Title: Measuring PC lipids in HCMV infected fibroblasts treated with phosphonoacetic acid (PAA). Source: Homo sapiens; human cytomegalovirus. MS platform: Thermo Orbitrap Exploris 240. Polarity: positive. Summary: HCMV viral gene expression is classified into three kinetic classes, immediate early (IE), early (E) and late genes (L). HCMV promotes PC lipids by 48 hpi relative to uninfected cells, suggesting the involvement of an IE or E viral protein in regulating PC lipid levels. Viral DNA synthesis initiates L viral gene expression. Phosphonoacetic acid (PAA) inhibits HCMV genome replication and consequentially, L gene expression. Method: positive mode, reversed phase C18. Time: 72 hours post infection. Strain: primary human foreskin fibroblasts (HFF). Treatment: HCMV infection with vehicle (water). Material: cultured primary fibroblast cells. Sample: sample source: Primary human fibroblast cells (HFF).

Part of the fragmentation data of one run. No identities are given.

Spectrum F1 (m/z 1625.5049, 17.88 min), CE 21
mz,intensity
221.9281,782
225.2082,824
299.0092,819
331.5236,741
381.0649,742
471.5769,892
540.4559,847
546.4531,984
819.9832,838
1016.5189,809
1155.9315,873
1202.1624,999

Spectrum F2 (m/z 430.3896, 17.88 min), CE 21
mz,intensity
60.0809,316
64.9775,175
115.0036,85
136.8234,87
158.9640,999
182.0380,76
248.7246,78
327.9046,81
398.0419,75
398.7744,93
430.3884,155

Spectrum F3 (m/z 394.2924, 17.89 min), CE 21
mz,intensity
71.0855,429
113.0816,395
138.9599,354
148.1102,372
150.0267,679
203.0617,350
209.1173,999
319.0562,385
350.1764,445

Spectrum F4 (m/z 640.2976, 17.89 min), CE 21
mz,intensity
102.1277,999
202.0665,302
288.9969,159
431.4661,158

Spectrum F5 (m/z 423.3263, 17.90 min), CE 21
mz,intensity
108.1471,56
118.9307,55
132.0259,57
157.0206,65
198.9958,56
423.3252,999

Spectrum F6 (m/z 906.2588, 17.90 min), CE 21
mz,intensity
144.0927,166
175.9880,145
266.7350,185
355.0729,183
359.0275,219
395.3469,187
429.0887,292
478.2668,176
577.6420,230
636.7615,183
671.8917,178
750.5683,200
906.2555,999

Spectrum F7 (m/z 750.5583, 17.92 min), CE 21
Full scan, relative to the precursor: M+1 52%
mz,intensity
88.1120,999
551.3275,12
607.3884,12
663.4530,11
750.5583,575

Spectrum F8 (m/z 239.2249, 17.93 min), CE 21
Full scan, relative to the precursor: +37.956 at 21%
mz,intensity
52.0053,73
64.0648,71
102.1277,999
145.9606,78
167.1660,62
170.8413,67
219.8906,61

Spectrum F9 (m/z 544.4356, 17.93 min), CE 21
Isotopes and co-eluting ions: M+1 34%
mz,intensity
97.1356,866
103.9580,773
254.0058,838
297.9723,860
506.1680,709
527.3942,999

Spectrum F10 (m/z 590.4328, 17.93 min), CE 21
mz,intensity
65.0137,110
74.0409,130
80.0506,131
83.0381,131
102.1276,999
122.0851,115
163.0501,107
379.3540,126
498.3394,123
590.4265,179

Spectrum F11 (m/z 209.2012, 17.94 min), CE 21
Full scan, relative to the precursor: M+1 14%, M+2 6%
mz,intensity
149.0233,42
167.0341,6
209.2011,999

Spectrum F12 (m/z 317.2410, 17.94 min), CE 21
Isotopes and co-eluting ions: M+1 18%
mz,intensity
50.4478,93
63.6200,108
75.0791,125
85.1496,93
102.1277,999
204.3420,121
272.5986,99

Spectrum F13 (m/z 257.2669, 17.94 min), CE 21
mz,intensity
66.8883,9
195.0126,40
196.0054,19
255.2000,9
257.2668,999

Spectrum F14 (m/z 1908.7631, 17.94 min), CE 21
mz,intensity
151.0549,718
158.4844,768
182.3819,719
194.0140,758
222.2086,767
257.6299,799
293.9917,830
427.5275,751
760.6775,776
769.7634,917
899.0456,806
1214.6036,999
1371.6008,921
1424.9867,942

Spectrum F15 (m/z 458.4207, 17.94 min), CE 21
mz,intensity
62.0380,563
88.1120,999
97.0447,513
100.0630,478
215.0371,452
223.8500,459
260.8330,556

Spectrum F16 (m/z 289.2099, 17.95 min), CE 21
mz,intensity
60.9963,113
80.9948,118
88.1120,999
94.9474,102
193.1196,103

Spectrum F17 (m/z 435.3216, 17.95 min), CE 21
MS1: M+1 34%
mz,intensity
55.0859,451
131.9058,346
359.6549,362
435.3256,999

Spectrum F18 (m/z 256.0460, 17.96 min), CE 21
mz,intensity
125.1074,74
157.0793,71
194.0092,636
256.0460,999

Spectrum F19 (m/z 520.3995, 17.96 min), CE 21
mz,intensity
93.0516,609
94.9846,640
102.1278,999
114.8637,627
155.1733,637
174.0709,656
299.0660,624
349.9153,695

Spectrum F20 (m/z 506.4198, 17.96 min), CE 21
mz,intensity
102.1277,924
104.0067,706
116.1070,999
127.9265,679
415.9087,667
502.4680,690

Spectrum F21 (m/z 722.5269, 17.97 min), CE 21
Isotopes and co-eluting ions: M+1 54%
mz,intensity
91.8809,23
102.0864,24
138.1588,27
164.9554,21
172.9593,21
189.1601,21
202.0897,39
349.7740,21
400.9993,24
495.2651,88
551.3298,208
607.3907,274
647.1407,24
647.9788,24
663.4534,312
664.4546,26
722.5273,999

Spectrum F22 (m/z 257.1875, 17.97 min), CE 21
mz,intensity
79.0955,8
88.0755,8
113.0171,8
194.0092,10
195.0128,21
196.0051,15
200.8650,8
257.1875,999

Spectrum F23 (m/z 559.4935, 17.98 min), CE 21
mz,intensity
73.9938,883
292.9969,807
307.2214,833
370.9550,999

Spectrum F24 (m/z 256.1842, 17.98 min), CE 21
mz,intensity
125.1073,6
157.0792,6
194.0093,44
256.1841,999

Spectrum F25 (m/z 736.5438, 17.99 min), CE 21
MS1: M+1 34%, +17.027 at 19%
mz,intensity
87.0756,26
88.1120,29
105.8508,29
286.0361,36
306.1157,27
495.2650,67
551.3282,85
607.3920,145
663.4528,116
685.2426,29
736.5417,999

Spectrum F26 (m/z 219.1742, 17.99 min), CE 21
mz,intensity
65.0084,24
78.9407,20
84.0541,19
90.0815,22
219.1742,999

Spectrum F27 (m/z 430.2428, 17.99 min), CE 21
mz,intensity
60.0808,135
64.9774,160
95.8796,86
130.0644,89
158.9642,999
265.3192,120
430.2433,889

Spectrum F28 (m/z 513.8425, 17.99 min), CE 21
mz,intensity
89.8908,849
103.9143,958
108.0422,821
120.9249,888
217.2031,999
230.0070,917
255.2268,914
303.1288,949
495.8098,921

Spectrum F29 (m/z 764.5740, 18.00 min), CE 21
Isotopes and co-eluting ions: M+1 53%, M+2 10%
mz,intensity
102.1276,999
607.3890,11
663.4533,13
764.5735,370

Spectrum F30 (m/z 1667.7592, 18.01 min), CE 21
mz,intensity
154.4307,599
166.1819,533
166.2450,524
168.1060,618
176.3715,524
207.5622,656
214.1673,578
315.1506,576
427.5527,571
453.8033,548
536.9676,631
580.3025,540
1613.2932,999
